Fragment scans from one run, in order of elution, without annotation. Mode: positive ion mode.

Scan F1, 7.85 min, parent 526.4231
strong (>30%): 133.086 509.387 517.886 518.380 520.356 523.362 524.464
medium (5-30%): 111.072 171.094 177.113 227.128 245.136 249.118 249.263 265.163 270.145 276.148 309.691 339.290 392.734 393.219 393.249 397.262 443.356 445.309 449.381 479.845 510.400 518.310 518.889 519.384 520.849 521.368 524.364 524.420 524.437

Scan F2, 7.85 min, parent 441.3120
strong (>30%): 151.096 361.331
medium (5-30%): 103.046 109.099 117.091 124.989 133.085 135.103 169.201 171.115 183.142 196.123 211.247 223.124 231.051 265.243 267.212 283.240 291.220 299.119 299.295 317.310 339.210 341.304 361.929 362.336 363.338 373.227 401.278 407.310 421.312 439.313 441.318
weak (<5%): 439.348

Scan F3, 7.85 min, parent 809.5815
strong (>30%): 105.066 111.042 143.105 149.130 153.106 155.128 221.138 233.074 304.223 324.231 331.184 346.181 351.184 361.343 383.319 443.356 463.261 484.275 485.258 486.258 489.254 493.348 499.350 513.312 545.341 603.429 668.363 731.572 777.362 789.560 799.029 802.856 805.589 806.541 807.524 807.587

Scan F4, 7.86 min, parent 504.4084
strong (>30%): 427.339 495.869 496.371 498.348
medium (5-30%): 123.117 124.084 133.086 177.114 195.121 276.151 287.175 295.701 317.704 318.190 362.223 370.736 373.213 383.313 384.234 405.356 422.381 423.382 428.337 439.805 445.326 481.265 496.870 498.685 498.845 499.346 499.852 501.226 502.335 502.874

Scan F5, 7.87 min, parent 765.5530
strong (>30%): 95.052 147.117 149.101 154.122 161.097 188.143 199.170 202.163 221.153 245.180 265.162 273.952 279.163 280.200 281.253 309.219 310.304 331.232 339.178 349.188 365.139 367.210 391.305 428.295 428.334 438.256 448.748 458.316 485.258 495.249 655.137 692.420 718.533 748.555 763.532 764.053

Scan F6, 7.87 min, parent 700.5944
strong (>30%): 227.130 459.281 683.531 684.533 685.551
medium (5-30%): 133.085 137.094 205.144 225.258 252.166 262.189 303.222 310.080 311.303 313.711 323.233 336.178 357.153 369.106 371.221 377.202 378.198 391.238 399.234 411.210 412.205 416.235 429.223 479.336 483.380 540.324 603.442 640.352 681.461 697.458 698.533

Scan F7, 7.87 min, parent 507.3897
strong (>30%): 427.339 495.870 496.369 498.341 498.846 504.380 504.880
medium (5-30%): 133.085 159.113 177.117 227.193 243.153 265.168 293.875 331.170 332.807 349.181 354.794 363.217 370.742 371.229 373.198 383.308 383.350 384.071 384.319 428.345 449.797 464.281 465.261 487.358 496.870 497.377 499.345 505.346 505.372

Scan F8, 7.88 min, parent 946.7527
strong (>30%): 133.086 485.254 486.263 929.668 930.674
medium (5-30%): 95.083 105.068 119.094 162.986 177.109 221.133 229.205 304.233 353.227 359.245 383.349 409.219 441.263 459.236 471.409 479.331 484.378 486.233 487.261 517.021 573.296 621.422 779.570 781.926 815.184 848.561 869.585 904.537 931.674 941.044 944.437

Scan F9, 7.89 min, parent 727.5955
strong (>30%): 97.098 133.086 177.112 178.125 221.139 265.162 309.189 313.308 314.318 357.333 365.138 503.311 724.501
medium (5-30%): 85.103 111.114 128.154 161.116 162.991 163.112 174.075 199.105 279.116 310.197 311.286 366.136 384.114 402.367 415.258 452.233 457.236 459.258 486.233 489.421 509.391 647.464 683.537

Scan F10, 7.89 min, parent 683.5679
strong (>30%): 117.091 133.085 177.111 265.163 313.309 357.334 459.279
medium (5-30%): 134.088 159.123 161.116 175.096 178.115 199.128 221.139 222.155 228.183 239.146 269.284 283.173 301.217 305.869 309.190 314.312 327.201 328.080 339.185 353.215 361.737 369.228 397.250 433.242 595.471 603.449 639.498 680.449 681.466

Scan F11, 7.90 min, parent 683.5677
strong (>30%): 133.085 177.113 221.140 313.309 459.280
medium (5-30%): 117.090 131.070 134.088 161.116 225.258 227.190 239.148 265.162 266.171 269.285 270.286 309.191 311.202 314.318 327.203 353.223 354.216 357.336 358.266 358.343 365.143 397.247 401.367 413.227 441.258 460.281 639.503 679.459 680.432 680.464 681.464

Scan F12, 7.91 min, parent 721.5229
strong (>30%): 96.078 98.986 111.082 126.087 177.088 181.002 187.105 209.119 223.023 227.130 227.194 240.080 251.046 258.145 265.198 310.297 332.206 339.189 349.901 368.396 429.378 430.206 437.353 475.253 482.366 642.507 643.520 685.438 704.456 719.528
medium (5-30%): 576.336 718.511

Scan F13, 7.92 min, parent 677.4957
strong (>30%): 141.115 272.172 337.110 365.135 449.321
medium (5-30%): 109.099 160.105 175.136 211.146 222.139 227.194 233.171 243.148 243.204 271.159 292.153 311.170 333.178 333.203 337.678 338.119 363.289 366.150 391.341 422.207 429.254 453.372 469.349 563.395 581.466 588.361 598.503 674.469 674.557 675.493

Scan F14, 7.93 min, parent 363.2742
strong (>30%): 121.026 133.084 149.023 150.021 164.079 361.744
medium (5-30%): 99.117 101.004 105.035 105.068 106.036 121.103 151.095 163.077 186.060 188.238 243.100 250.086 265.145 346.340 361.329

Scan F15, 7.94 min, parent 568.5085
strong (>30%): 551.451 552.456
medium (5-30%): 95.087 125.131 133.087 177.112 221.137 225.257 313.309 327.204 328.205 357.335 553.456
weak (<5%): 112.076 134.095 139.147 141.163 151.103 169.196 173.001 177.170 178.114 226.261 239.155 265.165 269.285 275.198 283.175 311.295 314.281 358.340 383.329 426.334 445.364 507.426 529.274

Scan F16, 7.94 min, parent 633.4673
strong (>30%): 102.068 133.090 161.103 199.091 199.139 205.145 221.097 221.142 235.179 246.936 265.165 312.153 314.251 315.114 323.164 328.761 377.209 377.816 429.089 433.988 441.337 455.329 478.131 521.370 535.464 573.306 595.410 597.449 605.483 615.449 630.789 631.109 631.194 631.334 631.479 631.718

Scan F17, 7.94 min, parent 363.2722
strong (>30%): 121.027 149.023 163.076
medium (5-30%): 105.035 106.037 151.100 155.069 161.130 164.079 165.080 167.033 177.162 227.061 265.147

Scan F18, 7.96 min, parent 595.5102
strong (>30%): 133.086 177.111 221.140 313.310 327.198 357.332 371.229
medium (5-30%): 134.092 135.099 155.177 163.148 173.092 178.098 178.119 179.132 214.135 225.257 239.146 265.167 269.285 279.243 281.129 283.178 309.190 314.314 353.215 358.337 360.267 372.231 391.282 471.373 507.438 515.384 551.452 578.846 593.386

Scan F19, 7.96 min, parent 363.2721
strong (>30%): 105.034 121.030 149.022 150.025 163.077 164.077
medium (5-30%): 122.103 129.069 131.090 151.025 157.100 167.036 215.090 259.034 261.259

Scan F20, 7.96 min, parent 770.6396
strong (>30%): 133.086 221.143 753.568 754.581
medium (5-30%): 110.107 121.101 123.118 147.081 151.147 177.116 191.179 233.849 239.150 291.100 338.100 339.326 371.223 375.266 383.350 385.228 385.342 386.236 389.290 395.247 397.349 413.279 425.300 431.209 472.275 483.371 541.735 549.304 573.411 649.516 740.564 756.580

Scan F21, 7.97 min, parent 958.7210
strong (>30%): 311.293
medium (5-30%): 105.074 133.087 164.081 171.135 175.144 213.126 227.199 251.109 281.246 298.147 303.152 312.244 312.294 313.300 355.326 507.258 523.037 529.284 544.250 599.207 614.478 667.346 680.346 811.441 822.600 896.227 900.285 941.637 942.640 956.640 956.707

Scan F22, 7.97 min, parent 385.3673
strong (>30%): 118.085 367.334
medium (5-30%): 95.085 105.067 119.089 121.100 123.114 125.133 133.098 143.082 149.099 151.149 159.118 161.138 164.119 165.168 173.066 173.132 176.156 177.129 199.144 201.162 202.175 205.194 213.167 219.211 231.169 231.214 233.202 233.226 259.200 259.242 324.322 368.344 383.203 383.249

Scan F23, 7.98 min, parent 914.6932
strong (>30%): 311.294
medium (5-30%): 131.067 133.088 171.136 199.171 224.078 225.028 227.200 286.202 289.156 307.258 312.298 317.207 357.225 427.334 487.163 498.368 529.271 530.306 545.247 545.369 561.401 566.893 610.709 614.503 653.408 671.481 685.916 721.347 775.125 881.445 897.612 911.517 911.617 912.051 912.648

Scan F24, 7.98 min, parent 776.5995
strong (>30%): 127.078 133.083 173.095 206.998 239.061 249.118 290.714 301.093 309.199 312.297 328.073 337.134 357.322 369.190 382.133 387.245 395.370 405.195 411.289 416.016 451.190 515.395 522.276 523.290 562.853 600.873 746.946 772.605 773.481 773.612 774.562 774.968 775.011 775.058
medium (5-30%): 415.262 756.561

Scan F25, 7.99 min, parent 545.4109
strong (>30%): 239.146 449.383 509.381 543.229
medium (5-30%): 106.943 109.061 127.150 133.084 149.055 153.097 179.107 182.997 185.131 225.258 233.171 243.114 252.055 260.206 279.070 293.180 319.118 321.242 336.262 343.328 397.298 401.203 405.346 450.378 463.277 464.285 466.415 476.328 492.426 495.842 542.225 542.400

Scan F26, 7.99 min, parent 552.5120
strong (>30%): 117.092 133.084 177.111 195.122 220.126 239.144 313.310 314.316 327.204 357.343 427.339 428.332 507.303 507.430 508.438
medium (5-30%): 97.102 111.045 111.116 141.164 142.116 143.101 147.122 173.152 178.122 225.255 254.085 283.170 371.344 407.279 452.792 475.314 510.963 527.994 530.494 538.980 550.616

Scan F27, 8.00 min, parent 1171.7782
strong (>30%): 529.279
medium (5-30%): 427.335 428.342 508.296 530.280 531.276 665.427
weak (<5%): 152.102 304.192 331.044 334.089 405.359 429.346 502.335 506.363 507.294 529.395 545.244 547.254 589.281 617.353 625.493 661.355 663.359 666.423 670.482 690.517 780.437 909.334 923.640 957.571 969.587 1026.735 1155.711

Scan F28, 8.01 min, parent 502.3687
strong (>30%): 405.357 406.361
medium (5-30%): 195.122 422.384
weak (<5%): 407.362

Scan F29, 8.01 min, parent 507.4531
strong (>30%): 427.340
medium (5-30%): 133.085 283.175 428.344 463.399
weak (<5%): 177.111 239.147 313.309 429.342 464.396

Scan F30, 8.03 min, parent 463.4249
strong (>30%): 133.086 177.111 239.148 419.374 420.377
medium (5-30%): 97.102 112.122 119.086 125.127 127.150 134.091 149.021 151.097 155.140 173.155 178.110 185.160 191.146 195.122 197.129 221.138 225.256 237.171 240.155 269.283 279.153 311.289 313.310 357.337 376.345 389.278 399.369 402.259 427.344 446.321 461.356

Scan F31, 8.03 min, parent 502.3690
strong (>30%): 405.357
medium (5-30%): 195.124 406.359 407.368 422.383

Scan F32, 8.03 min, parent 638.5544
strong (>30%): 621.492 622.498
medium (5-30%): 91.056 95.090 112.092 131.067 133.086 135.088 137.131 141.114 151.141 156.088 175.094 177.113 185.087 221.140 265.161 283.183 291.202 327.202 339.325 371.228 372.234 534.443 560.417 561.198 604.445 621.620 623.504 635.419
weak (<5%): 109.099 143.091 344.197 401.378 529.280 594.922

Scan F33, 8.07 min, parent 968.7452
strong (>30%): 227.205 964.738 965.658 965.748
medium (5-30%): 125.096 173.121 173.152 174.153 206.089 228.198 231.190 279.196 397.324 401.287 417.181 447.296 449.304 481.087 491.279 515.372 526.257 557.371 626.204 677.481 717.386 717.509 928.099 956.669 957.608 959.103 959.617 963.721 964.621 965.128 967.109 967.174

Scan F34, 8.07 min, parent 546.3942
strong (>30%): 449.382 466.411 533.438
medium (5-30%): 133.085 146.094 157.053 159.083 162.993 177.113 199.127 208.129 213.109 217.142 221.138 239.150 244.157 253.142 299.300 365.916 383.335 410.322 439.251 449.452 450.387 460.272 467.409 468.423 497.889 504.280 512.317 524.821 542.707 542.985 543.380 544.393 544.686

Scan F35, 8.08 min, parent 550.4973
strong (>30%): 133.087 471.365 472.370 533.439 534.443
medium (5-30%): 111.117 134.089 177.113 221.137 239.148 283.174 339.327 340.324 383.353 449.379 450.385 451.388 467.411 468.408 489.410 535.447
weak (<5%): 95.096 117.091 125.131 195.126 265.165 283.240 284.173 284.196 358.262 384.363 427.338 452.384 473.377 527.998 543.049

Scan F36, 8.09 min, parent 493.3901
strong (>30%): 173.154 481.869 482.370 484.347 484.849
medium (5-30%): 115.112 117.088 119.109 121.097 176.132 185.134 214.154 231.193 233.173 268.266 272.200 289.239 301.225 360.762 370.266 459.343 483.370 483.884 485.354 490.381 490.882 491.385

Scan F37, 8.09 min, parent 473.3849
strong (>30%): 471.366
medium (5-30%): 115.111 135.106 157.085 173.152 174.161 175.107 175.131 205.122 231.197 233.173 261.198 267.287 292.213 300.255 307.756 331.253 331.289 349.259 435.276 438.305 439.333 453.359 463.841
weak (<5%): 97.114 117.094 159.118 207.141 234.182 244.098 289.234 291.218 309.289 468.386 470.381 471.313

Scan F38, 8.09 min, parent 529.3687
strong (>30%): 449.384 450.387
medium (5-30%): 115.116 121.062 125.133 133.087 147.119 161.118 173.152 177.111 210.113 211.128 221.137 239.150 240.154 245.136 255.176 273.133 276.161 283.179 283.257 285.181 299.297 359.234 361.331 395.219 405.363 450.316 467.339 471.330 495.337 499.239 510.409 527.495 527.822 529.362

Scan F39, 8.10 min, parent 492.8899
strong (>30%): 115.110 173.152 214.156 243.179 481.874 482.369 482.876 484.349 484.850 490.385
medium (5-30%): 117.090 133.087 174.158 204.156 212.182 233.177 272.699 289.238 290.243 301.251 311.220 338.230 339.738 371.236 406.325 408.921 427.313 443.315 449.326 449.389 483.883 485.356 490.892

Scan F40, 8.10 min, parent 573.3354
strong (>30%): 142.937 449.384 450.385 453.360 469.350 493.406 494.440 495.437 523.933 571.396
medium (5-30%): 112.044 131.033 227.128 242.179 243.167 245.152 247.136 269.156 274.008 295.222 327.209 328.322 333.221 337.110 383.316 463.246 493.341 493.464 495.371 496.404 496.440 527.996 539.486 555.430 570.450 571.341

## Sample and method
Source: Homo sapiens
Mass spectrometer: maXis
Preparation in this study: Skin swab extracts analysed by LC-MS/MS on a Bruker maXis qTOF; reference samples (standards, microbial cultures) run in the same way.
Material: skin swab
Project: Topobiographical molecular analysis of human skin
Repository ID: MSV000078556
